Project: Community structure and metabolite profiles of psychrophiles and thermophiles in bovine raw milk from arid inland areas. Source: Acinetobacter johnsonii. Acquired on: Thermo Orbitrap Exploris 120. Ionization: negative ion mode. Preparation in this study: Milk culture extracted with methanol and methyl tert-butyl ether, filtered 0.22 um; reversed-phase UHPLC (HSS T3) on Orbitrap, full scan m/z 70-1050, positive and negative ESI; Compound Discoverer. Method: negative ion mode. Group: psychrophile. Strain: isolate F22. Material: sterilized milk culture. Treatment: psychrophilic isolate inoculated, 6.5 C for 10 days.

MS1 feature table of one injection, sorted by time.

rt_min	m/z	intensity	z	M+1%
7.32	455.354	7.4e5	1	34
7.32	535.278	6.5e5	1	47
7.32	686.433	6.1e5	1	59
7.32	751.543	4.0e5	1	48
7.32	642.480	1.9e5	-	-
7.32	382.378	1.7e5	-	-
7.33	116.923	5.5e5	-	-
7.33	870.564	2.1e5	-	-
7.33	787.630	1.9e5	1	71
7.33	782.447	1.8e5	-	-
7.33	118.933	6.3e5	-	-
7.33	409.228	4.2e5	-	-
7.33	671.226	3.4e5	1	58
7.33	698.388	1.8e5	-	-
7.33	568.496	1.8e5	-	-
7.34	888.676	1.9e5	-	-
7.34	589.266	2.7e5	-	-
7.34	709.516	2.2e5	-	-
7.35	781.445	2.2e5	-	-
7.35	616.285	2.1e5	-	-
7.35	646.510	1.9e5	-	-
7.36	117.929	9.2e6	1	8
7.36	118.927	2.6e6	-	-
7.36	116.924	5.6e5	-	-
7.36	602.484	4.5e5	-	-
7.37	644.495	2.4e5	-	-
7.39	299.260	3.2e5	-	-
7.39	118.933	6.5e5	-	-
7.40	655.424	6.4e5	1	50
7.40	467.215	4.6e5	1	35
7.40	605.408	4.0e5	-	-
7.40	633.440	3.3e5	-	-
7.40	838.193	1.9e5	-	-
7.40	961.609	1.8e5	-	-
7.40	575.437	1.7e6	1	42
7.40	681.299	7.8e5	1	45
7.42	461.368	1.1e6	1	30
7.42	672.526	4.8e5	1	47
7.42	753.229	3.2e5	1	60
7.42	587.437	7.4e5	1	29
7.43	117.929	9.9e6	-	-
7.43	116.923	5.6e5	-	-
7.43	455.354	4.3e5	-	-
7.43	722.975	2.1e5	-	-
7.44	163.113	4.4e5	-	-
7.44	861.582	1.9e5	-	-
7.44	339.234	1.0e8	1	27
7.44	891.175	1.8e5	-	-
7.44	456.358	1.7e5	-	-
7.46	585.494	5.4e5	-	-
7.46	254.221	2.1e5	-	-
